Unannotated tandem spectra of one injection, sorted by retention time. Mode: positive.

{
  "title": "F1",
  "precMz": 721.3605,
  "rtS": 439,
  "mz_array": [105.0333, 124.0842, 133.0849, 135.0855, 144.0782, 163.0736, 164.0769, 177.0919, 204.0845, 232.0760, 233.0821, 243.1476, 245.1501, 250.0865, 251.0901, 254.1433, 258.1589, 265.1697, 270.7217, 299.0691, 362.2075, 365.1325, 369.2375, 378.1949, 508.6088, 604.3262, 647.3878, 715.0428],
  "intensity_array": [21, 9, 11, 9, 11, 9, 12, 9, 25, 35, 22, 10, 13, 100, 25, 9, 10, 14, 9, 11, 10, 26, 9, 9, 9, 11, 9, 9]
}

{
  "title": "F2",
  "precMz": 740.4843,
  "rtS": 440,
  "mz_array": [105.0327, 173.1545, 204.0803, 205.0833, 232.0752, 233.0775, 250.0862, 251.0895, 268.0923, 362.2130, 363.2122, 379.2370, 380.2408, 381.2426, 384.1934],
  "intensity_array": [9, 5, 17, 5, 100, 20, 80, 16, 4, 36, 8, 23, 6, 4, 44]
}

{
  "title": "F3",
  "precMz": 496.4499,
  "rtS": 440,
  "mz_array": [133.0872, 177.1122, 197.2279, 241.2551, 283.1757, 284.1783, 285.2766, 329.3062, 330.3081, 413.3233, 414.3271, 415.3306, 479.3961, 480.3990, 481.4045],
  "intensity_array": [16, 14, 5, 5, 32, 4, 7, 6, 5, 38, 20, 5, 100, 28, 5]
}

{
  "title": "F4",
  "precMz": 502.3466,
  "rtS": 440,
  "mz_array": [112.0870, 116.0745, 118.0946, 141.1127, 142.1139, 224.0285, 225.0713, 277.1679, 286.1801, 367.2765, 383.2236, 387.0631, 397.1693, 422.1553, 438.2043, 451.7409, 469.3385, 482.4052],
  "intensity_array": [27, 11, 9, 100, 11, 9, 10, 10, 10, 9, 8, 9, 7, 10, 8, 10, 9, 7]
}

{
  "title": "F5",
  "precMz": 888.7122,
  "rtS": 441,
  "mz_array": [115.0721, 133.0864, 157.1226, 175.1418, 181.0637, 215.1610, 233.1752, 234.1477, 234.1781, 256.7106, 273.2045, 274.2100, 291.2201, 325.1353, 331.2562, 351.1945, 454.2542, 476.1740, 501.3753, 515.2593, 516.2677, 619.3989, 625.9873, 759.5586, 867.6141, 871.6370, 872.6356],
  "intensity_array": [33, 38, 72, 45, 38, 32, 35, 32, 45, 38, 65, 32, 37, 37, 57, 32, 43, 32, 33, 100, 28, 43, 37, 35, 40, 72, 33]
}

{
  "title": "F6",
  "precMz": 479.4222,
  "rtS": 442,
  "mz_array": [117.0855, 123.1182, 133.0863, 134.0880, 135.1108, 147.0983, 150.1327, 151.0940, 173.9755, 177.1091, 221.1381, 222.1337, 241.2503, 265.1620, 283.1766, 283.2629, 285.2783, 286.2808, 299.1789, 299.2889, 329.3030, 374.2511, 377.2263, 391.3538, 397.2045, 435.3665, 436.3697, 465.3531],
  "intensity_array": [9, 10, 100, 11, 8, 9, 8, 16, 8, 41, 8, 10, 16, 13, 48, 12, 23, 14, 8, 9, 27, 12, 9, 14, 12, 35, 11, 11]
}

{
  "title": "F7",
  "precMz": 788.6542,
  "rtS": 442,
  "mz_array": [115.1089, 133.0861, 159.1358, 161.0906, 173.1560, 175.0602, 188.1025, 190.1192, 212.1357, 231.1938, 257.8139, 289.2375, 300.8490, 329.7004, 341.9710, 347.2836, 350.2226, 406.6507, 468.5387, 471.3099, 553.3671, 608.3843, 712.1744, 771.5741, 777.4651, 783.8922, 786.5057, 787.0236],
  "intensity_array": [62, 53, 29, 28, 100, 28, 30, 31, 27, 59, 37, 31, 30, 33, 37, 39, 28, 32, 30, 29, 33, 29, 33, 33, 33, 30, 44, 34]
}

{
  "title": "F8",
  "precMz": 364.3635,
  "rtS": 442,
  "mz_array": [89.0580, 106.0370, 125.1308, 133.0854, 151.0968, 163.0800, 179.0602, 197.2248, 237.1630, 242.1181, 243.0966, 250.0867, 277.1295, 303.2747, 347.3170, 348.3197],
  "intensity_array": [10, 12, 9, 36, 100, 10, 10, 10, 10, 14, 12, 19, 10, 12, 51, 22]
}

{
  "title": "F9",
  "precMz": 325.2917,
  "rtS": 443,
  "mz_array": [95.0895, 103.0731, 224.1654, 273.2069, 285.2782, 296.1537, 303.2908],
  "intensity_array": [71, 61, 55, 53, 100, 53, 37]
}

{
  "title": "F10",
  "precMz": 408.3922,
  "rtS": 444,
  "mz_array": [133.0860, 177.1118, 195.1223, 196.1264, 285.2781, 391.3411, 392.3441],
  "intensity_array": [20, 12, 44, 5, 7, 100, 25]
}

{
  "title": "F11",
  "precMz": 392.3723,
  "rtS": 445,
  "mz_array": [133.0848, 141.1129, 149.0252, 151.0977, 177.1101, 195.1234, 204.1762, 231.1970, 233.0386, 233.0720, 233.1721, 251.0490, 285.2055, 291.1895, 293.0414, 295.2580, 296.2522, 301.2216, 303.2817, 326.2691, 329.3035, 347.3123, 348.3160, 349.3192, 350.1929, 372.2462, 375.2184, 392.3676],
  "intensity_array": [33, 31, 26, 27, 50, 74, 37, 54, 27, 39, 30, 53, 29, 30, 27, 53, 24, 29, 30, 29, 31, 50, 29, 29, 27, 34, 19, 100]
}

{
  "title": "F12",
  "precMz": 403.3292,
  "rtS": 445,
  "mz_array": [97.1046, 103.9387, 117.0912, 128.0598, 151.1013, 154.0754, 163.1460, 171.1380, 172.1434, 173.1523, 203.1151, 207.2100, 233.1751, 249.1067, 277.2133, 279.8352, 291.2199, 325.1674, 341.2067, 380.3178, 382.3963, 383.4097, 385.3540, 387.2858, 400.4066, 401.4207],
  "intensity_array": [7, 4, 7, 4, 5, 5, 6, 100, 23, 4, 5, 5, 5, 5, 5, 5, 8, 5, 4, 6, 6, 5, 6, 4, 7, 6]
}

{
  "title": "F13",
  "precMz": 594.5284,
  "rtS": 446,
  "mz_array": [124.0788, 133.0871, 145.1225, 146.0921, 146.1260, 155.0963, 164.1048, 177.1066, 199.1255, 215.1253, 217.1793, 218.1862, 232.1289, 243.1493, 254.1387, 263.8212, 265.1643, 289.2374, 290.2307, 299.0590, 361.2950, 363.2978, 392.2536, 433.3604, 551.3299, 577.4708, 578.4773, 592.4351],
  "intensity_array": [8, 11, 100, 6, 19, 7, 7, 6, 6, 21, 32, 9, 19, 12, 6, 7, 11, 23, 12, 6, 13, 8, 6, 9, 6, 15, 7, 6]
}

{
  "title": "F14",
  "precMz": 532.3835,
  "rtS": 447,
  "mz_array": [109.0304, 119.0868, 136.9822, 141.1142, 145.1252, 167.0365, 221.1482, 227.1698, 231.1213, 239.1498, 257.1710, 260.1463, 265.1760, 283.2647, 288.1745, 321.2038, 321.2751, 353.2653, 407.2122, 417.2389, 435.3699, 436.3669, 437.3733, 452.3941, 454.3934, 457.3478, 472.7829, 513.3588],
  "intensity_array": [7, 19, 8, 9, 8, 8, 7, 8, 8, 23, 7, 9, 8, 7, 7, 7, 7, 8, 9, 7, 100, 41, 14, 37, 8, 12, 8, 14]
}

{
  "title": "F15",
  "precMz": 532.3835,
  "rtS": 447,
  "mz_array": [119.0875, 133.0856, 209.1434, 309.2717, 329.3014, 435.3689, 436.3673, 452.3927, 453.3982, 457.3467, 499.3693, 530.8514],
  "intensity_array": [4, 9, 4, 6, 6, 100, 33, 52, 13, 5, 4, 6]
}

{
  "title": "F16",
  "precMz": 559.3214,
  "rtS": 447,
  "mz_array": [117.0704, 119.0080, 133.0916, 142.9370, 144.9373, 146.1040, 166.1307, 177.1074, 227.1548, 239.0929, 254.1399, 257.1789, 263.2370, 268.9839, 276.1921, 310.2948, 347.2432, 391.3301, 415.2674, 435.3571, 439.3362, 455.3353, 456.3319, 480.4235, 517.2670, 535.7652, 556.4392],
  "intensity_array": [24, 29, 28, 35, 24, 26, 26, 24, 23, 18, 27, 27, 26, 24, 24, 23, 21, 23, 27, 18, 20, 46, 38, 100, 28, 29, 16]
}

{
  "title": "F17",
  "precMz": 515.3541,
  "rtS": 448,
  "mz_array": [106.0676, 109.1052, 141.0869, 143.1084, 151.0954, 154.0581, 161.0779, 177.0898, 178.1169, 188.0997, 195.8983, 221.1304, 239.1457, 285.2763, 286.2804, 325.6803, 331.1097, 337.2738, 347.3412, 407.5009, 429.3214, 432.8218, 435.3664, 436.3759, 437.3703, 498.3302, 512.4380, 513.3619],
  "intensity_array": [7, 8, 8, 9, 7, 8, 8, 16, 7, 8, 8, 8, 25, 15, 14, 9, 9, 7, 7, 7, 8, 8, 100, 25, 18, 7, 7, 11]
}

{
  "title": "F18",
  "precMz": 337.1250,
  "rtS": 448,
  "mz_array": [111.1142, 169.0028, 335.2140, 335.2569],
  "intensity_array": [100, 95, 90, 81]
}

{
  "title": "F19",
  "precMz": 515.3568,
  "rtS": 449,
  "mz_array": [107.0836, 123.0785, 125.0938, 133.0863, 134.0913, 153.0899, 177.0897, 177.1145, 195.1242, 198.2371, 228.1627, 239.1479, 240.1516, 241.1538, 266.1708, 267.1980, 329.3034, 330.3035, 377.1915, 412.1981, 435.3663, 435.5021, 436.3691, 437.3721, 481.3941, 495.3789, 497.4076, 513.3488],
  "intensity_array": [7, 6, 7, 13, 9, 7, 12, 22, 6, 7, 6, 15, 11, 6, 7, 7, 6, 6, 6, 6, 100, 6, 32, 9, 7, 7, 7, 20]
}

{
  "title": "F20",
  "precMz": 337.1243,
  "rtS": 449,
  "mz_array": [91.0522, 121.0336, 129.0539, 149.0222, 150.0377, 205.1261, 215.0209, 250.0835, 273.1837, 278.1815, 304.2449, 335.1849],
  "intensity_array": [49, 66, 49, 100, 56, 54, 51, 54, 46, 56, 51, 51]
}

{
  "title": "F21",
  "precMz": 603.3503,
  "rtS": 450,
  "mz_array": [142.9456, 200.1424, 223.1543, 227.0470, 237.0712, 238.1223, 239.0897, 247.1556, 261.1060, 265.1063, 275.2183, 284.1755, 301.7221, 324.2145, 337.0913, 343.2406, 383.3091, 400.3328, 409.3533, 483.3652, 499.3649, 500.3606, 524.2592, 524.3561, 524.4647, 525.4565, 526.2589, 601.4066],
  "intensity_array": [64, 45, 45, 52, 48, 59, 48, 64, 52, 57, 57, 52, 48, 50, 48, 50, 50, 48, 52, 100, 66, 52, 50, 66, 57, 80, 52, 59]
}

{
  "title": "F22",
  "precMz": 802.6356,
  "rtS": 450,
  "mz_array": [119.0839, 127.0762, 179.1213, 184.0831, 209.1866, 221.1304, 225.0442, 227.9105, 232.9505, 241.1662, 283.2629, 284.1822, 284.2678, 287.2572, 317.1687, 327.1990, 329.2185, 456.3455, 597.3909, 603.3110, 654.0004, 721.0090, 723.2101, 735.8670, 785.5578, 786.5676, 800.0628, 800.5441],
  "intensity_array": [5, 6, 6, 5, 5, 5, 6, 5, 5, 5, 100, 7, 12, 6, 5, 5, 7, 6, 7, 5, 5, 5, 6, 7, 9, 10, 5, 5]
}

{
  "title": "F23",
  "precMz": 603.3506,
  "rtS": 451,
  "mz_array": [107.0137, 111.0476, 142.9376, 145.1191, 151.0341, 193.0460, 195.0603, 214.1529, 215.1462, 221.0754, 231.1999, 239.0822, 265.1024, 265.1404, 283.1105, 293.1741, 351.2949, 366.1377, 392.2707, 431.7429, 483.3623, 484.3720, 499.3633, 500.3670, 521.0723, 523.4130, 524.4504, 525.4600],
  "intensity_array": [21, 17, 100, 18, 25, 19, 35, 20, 22, 18, 18, 35, 25, 18, 28, 18, 24, 28, 21, 18, 68, 27, 23, 19, 18, 25, 80, 31]
}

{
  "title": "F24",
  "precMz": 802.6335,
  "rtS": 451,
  "mz_array": [117.0919, 124.0863, 131.1082, 133.0874, 146.0872, 179.1000, 193.0371, 199.1283, 221.1600, 243.2361, 283.2640, 284.2672, 286.2740, 319.2008, 376.2229, 425.3061, 441.2214, 603.3212, 721.4894, 733.8674, 756.5038, 771.5060, 774.4798, 785.5599, 786.5539, 787.5301, 800.0436, 800.5734],
  "intensity_array": [9, 7, 7, 6, 8, 7, 7, 9, 6, 7, 100, 21, 6, 7, 7, 8, 8, 9, 7, 7, 7, 6, 6, 14, 9, 5, 5, 7]
}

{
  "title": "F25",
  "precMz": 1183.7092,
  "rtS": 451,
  "mz_array": [136.0738, 258.1395, 336.1830, 381.2019, 467.2957, 483.3695, 501.3810, 502.3754, 541.6625, 545.3659, 547.3741, 559.2990, 590.3994, 603.3135, 604.3145, 605.3183, 606.3113, 647.3422, 721.3399, 752.8118, 1082.7054, 1083.6823, 1147.9080],
  "intensity_array": [8, 6, 6, 5, 6, 10, 11, 6, 7, 6, 5, 6, 6, 100, 23, 24, 5, 7, 7, 6, 8, 5, 6]
}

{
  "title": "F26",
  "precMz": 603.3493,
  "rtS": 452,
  "mz_array": [117.0898, 142.9386, 160.9442, 195.0598, 210.1193, 218.1105, 229.1368, 239.0858, 265.1050, 283.1108, 287.1465, 303.2256, 328.2005, 329.3048, 335.2942, 395.3031, 411.3062, 441.2591, 479.3876, 483.3642, 484.3663, 499.3594, 523.3597, 523.4161, 524.4537, 525.4503, 563.4377, 601.2897],
  "intensity_array": [21, 69, 21, 24, 21, 21, 25, 40, 21, 45, 41, 28, 21, 21, 24, 21, 25, 21, 30, 100, 32, 35, 34, 79, 92, 41, 24, 22]
}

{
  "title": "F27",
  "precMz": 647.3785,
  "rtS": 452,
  "mz_array": [102.0685, 125.0849, 133.0848, 135.0923, 142.9392, 146.0932, 156.1902, 177.1150, 192.1019, 215.1346, 227.8775, 239.0877, 265.1598, 269.2482, 337.1029, 358.2752, 377.7980, 390.2573, 400.2533, 411.3088, 437.3047, 451.1196, 527.3914, 528.3969, 567.3893, 568.4794, 570.3556, 643.6090],
  "intensity_array": [11, 13, 11, 11, 29, 11, 13, 14, 11, 13, 14, 21, 16, 11, 26, 12, 13, 14, 13, 12, 12, 14, 100, 28, 22, 14, 12, 12]
}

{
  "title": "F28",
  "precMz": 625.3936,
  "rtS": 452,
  "mz_array": [130.1607, 501.3773, 502.3735, 542.4617, 545.4015, 546.4077, 547.4140],
  "intensity_array": [5, 13, 4, 4, 100, 36, 6]
}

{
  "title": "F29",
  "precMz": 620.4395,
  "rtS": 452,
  "mz_array": [105.0688, 133.0904, 151.1478, 155.8524, 169.9735, 177.0916, 189.1674, 193.9941, 256.1661, 261.1574, 265.0854, 277.1790, 307.1579, 381.2101, 428.7244, 429.3668, 457.9396, 463.3117, 523.4169, 524.4237, 525.4149, 540.4463, 541.4495, 542.4500, 543.4388, 545.3994, 568.4011, 617.2648],
  "intensity_array": [7, 6, 5, 7, 6, 6, 5, 5, 6, 6, 6, 5, 5, 5, 6, 6, 5, 5, 18, 6, 5, 100, 38, 9, 5, 37, 5, 7]
}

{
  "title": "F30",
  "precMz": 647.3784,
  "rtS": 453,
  "mz_array": [133.0847, 142.9379, 151.0316, 177.1104, 178.1196, 188.1052, 221.0713, 239.0856, 243.9964, 265.1023, 291.2302, 309.1337, 328.9536, 336.8578, 337.1005, 377.2069, 391.2730, 483.3700, 525.3517, 527.3916, 528.3957, 529.4000, 543.3882, 559.2921, 567.3878, 567.4487, 568.3830, 568.4739],
  "intensity_array": [20, 26, 15, 16, 11, 11, 12, 18, 11, 18, 11, 16, 11, 11, 26, 11, 12, 20, 15, 100, 37, 13, 25, 13, 24, 18, 11, 44]
}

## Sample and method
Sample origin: Homo sapiens
Mass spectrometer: maXis
Material: skin swab
Study: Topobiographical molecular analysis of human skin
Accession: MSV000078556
